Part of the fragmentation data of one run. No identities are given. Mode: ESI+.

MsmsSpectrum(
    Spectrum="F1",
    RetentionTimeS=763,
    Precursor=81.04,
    mz=[53.9979, 54.0343],
    intensity=[3696, 10000]
)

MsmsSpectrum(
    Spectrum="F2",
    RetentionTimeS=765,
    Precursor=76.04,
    mz=[58.0655, 59.0732, 68.2898, 76.0394],
    intensity=[10000, 4412, 412, 851]
)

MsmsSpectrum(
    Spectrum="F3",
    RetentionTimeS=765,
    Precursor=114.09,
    mz=[86.0596, 86.0712, 104.0822, 114.0910],
    intensity=[1324, 10000, 1103, 9075]
)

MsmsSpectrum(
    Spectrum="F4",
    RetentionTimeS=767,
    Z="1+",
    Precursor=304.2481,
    mz=[53.0024, 55.0544, 69.0700, 111.1164, 164.9300, 199.1686],
    intensity=[612, 1311, 7979, 10000, 407, 1448]
)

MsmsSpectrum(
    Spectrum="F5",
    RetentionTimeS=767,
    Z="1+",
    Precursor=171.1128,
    mz=[57.0577, 72.0444, 84.0444, 84.0809, 89.0707, 108.0804, 125.1075, 171.1131],
    intensity=[968, 1617, 803, 829, 1091, 1271, 10000, 7832]
)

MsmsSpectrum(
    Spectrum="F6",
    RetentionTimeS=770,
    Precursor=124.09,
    mz=[80.0490, 83.0606, 96.0442, 107.0708, 124.0866],
    intensity=[664, 2135, 562, 488, 10000]
)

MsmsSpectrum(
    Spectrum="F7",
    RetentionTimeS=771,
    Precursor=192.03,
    mz=[57.9875, 58.9951, 86.9902, 88.0391, 100.0211, 105.0007, 129.0000, 146.0264, 192.0321],
    intensity=[469, 7197, 1719, 3118, 5581, 832, 523, 10000, 1714]
)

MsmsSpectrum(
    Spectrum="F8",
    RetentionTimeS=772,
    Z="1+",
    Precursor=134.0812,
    mz=[55.0184, 55.0546, 56.0499, 70.0649, 71.0491, 72.0804, 88.0753, 98.0601, 116.0698, 134.0801],
    intensity=[4661, 657, 5747, 3557, 842, 3750, 654, 10000, 2455, 778]
)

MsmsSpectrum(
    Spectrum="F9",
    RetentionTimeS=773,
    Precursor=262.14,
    mz=[56.0497, 70.0287, 74.0238, 84.0809, 130.0868, 147.1123, 199.1073, 245.1118, 262.1408],
    intensity=[498, 501, 529, 10000, 2280, 2878, 2380, 501, 2430]
)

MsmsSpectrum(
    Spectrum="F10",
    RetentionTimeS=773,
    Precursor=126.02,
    mz=[81.0447, 108.0113, 121.0836, 126.0218],
    intensity=[723, 6157, 583, 10000]
)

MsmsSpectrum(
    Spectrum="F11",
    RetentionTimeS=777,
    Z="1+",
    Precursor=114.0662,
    mz=[86.0604, 86.0710, 104.0822, 114.0657],
    intensity=[191, 1169, 161, 10000]
)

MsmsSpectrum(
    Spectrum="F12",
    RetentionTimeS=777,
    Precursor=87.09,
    mz=[53.0389, 58.0655, 70.0650, 87.0918],
    intensity=[1103, 479, 10000, 1930]
)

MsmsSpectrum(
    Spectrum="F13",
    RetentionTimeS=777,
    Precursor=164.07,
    mz=[100.0242, 118.0348, 123.0405, 141.0512],
    intensity=[10000, 6938, 1143, 1053]
)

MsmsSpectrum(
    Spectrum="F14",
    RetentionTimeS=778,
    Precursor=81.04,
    mz=[53.9978, 53.9999, 54.0343],
    intensity=[3562, 491, 10000]
)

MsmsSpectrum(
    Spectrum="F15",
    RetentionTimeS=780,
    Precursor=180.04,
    mz=[56.9651, 97.9911, 105.0334, 116.0021],
    intensity=[10000, 780, 1151, 1636]
)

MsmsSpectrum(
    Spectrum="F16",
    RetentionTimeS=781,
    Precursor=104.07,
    mz=[58.0656, 62.9819, 86.0596, 104.0701],
    intensity=[10000, 1866, 432, 1534]
)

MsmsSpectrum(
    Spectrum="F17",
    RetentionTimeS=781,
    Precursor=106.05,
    mz=[60.0448, 72.0555, 76.0395, 88.0393, 101.0347],
    intensity=[10000, 599, 1770, 1709, 2279]
)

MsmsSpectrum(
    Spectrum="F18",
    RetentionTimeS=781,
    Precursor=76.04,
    mz=[58.0656, 59.0731, 76.0394],
    intensity=[10000, 5581, 1754]
)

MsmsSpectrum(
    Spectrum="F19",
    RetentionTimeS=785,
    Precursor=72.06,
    mz=[55.0547, 56.0497, 57.0578],
    intensity=[10000, 446, 4872]
)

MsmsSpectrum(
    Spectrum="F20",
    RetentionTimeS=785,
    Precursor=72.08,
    mz=[53.0389, 55.0546, 57.0577, 62.8971, 72.0810],
    intensity=[120, 2368, 1333, 115, 10000]
)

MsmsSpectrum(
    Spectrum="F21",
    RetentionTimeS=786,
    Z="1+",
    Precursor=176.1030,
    mz=[55.0184, 55.0542, 56.0499, 70.0651, 71.0493, 98.0602, 99.0437, 116.0711, 134.0815, 140.0822, 141.0654, 158.0926, 176.1030],
    intensity=[2396, 363, 2120, 1846, 884, 8027, 455, 2292, 338, 502, 464, 536, 10000]
)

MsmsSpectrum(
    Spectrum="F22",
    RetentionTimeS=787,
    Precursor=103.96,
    mz=[58.0655, 62.9818],
    intensity=[10000, 2068]
)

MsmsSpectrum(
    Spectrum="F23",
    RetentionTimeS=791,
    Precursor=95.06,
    mz=[53.9978, 54.0343, 68.0496, 95.0602],
    intensity=[10000, 5552, 994, 7798]
)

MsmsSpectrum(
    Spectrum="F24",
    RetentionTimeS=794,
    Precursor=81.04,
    mz=[53.9976, 54.0343],
    intensity=[2810, 10000]
)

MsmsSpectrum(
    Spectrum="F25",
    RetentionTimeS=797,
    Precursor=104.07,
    mz=[58.0655, 62.9819, 104.0711],
    intensity=[10000, 3315, 1182]
)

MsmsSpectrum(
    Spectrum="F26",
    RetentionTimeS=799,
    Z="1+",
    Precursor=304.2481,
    mz=[53.0028, 55.0547, 69.0700, 111.1164, 199.1685],
    intensity=[476, 1023, 6787, 10000, 1315]
)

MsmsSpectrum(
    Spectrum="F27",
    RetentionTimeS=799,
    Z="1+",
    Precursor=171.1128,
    mz=[55.0546, 57.0573, 72.0445, 84.0809, 89.0715, 100.0754, 108.0804, 111.0919, 125.0914, 125.1074, 171.1131],
    intensity=[803, 1153, 1891, 1169, 1016, 1025, 815, 947, 1539, 10000, 8726]
)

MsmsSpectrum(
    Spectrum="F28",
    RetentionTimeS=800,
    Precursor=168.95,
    mz=[100.0754, 128.9540],
    intensity=[1951, 10000]
)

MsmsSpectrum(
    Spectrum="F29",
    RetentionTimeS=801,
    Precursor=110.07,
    mz=[54.0338, 56.0497, 83.0600, 93.0444, 110.0715],
    intensity=[651, 2849, 5933, 4365, 10000]
)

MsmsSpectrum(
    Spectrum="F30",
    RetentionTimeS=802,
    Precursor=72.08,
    mz=[55.0547, 57.0578, 72.0810],
    intensity=[2327, 1309, 10000]
)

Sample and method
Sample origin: Homo sapiens
Acquired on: Q Exactive
Clinical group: resistant hypertension patients
Extract: chloroform/methanol/water (1:3:1)
Smoking: Smoker
Method: pHILIC, Q Exactive, positive mode MS/MS
Material: urine
Title: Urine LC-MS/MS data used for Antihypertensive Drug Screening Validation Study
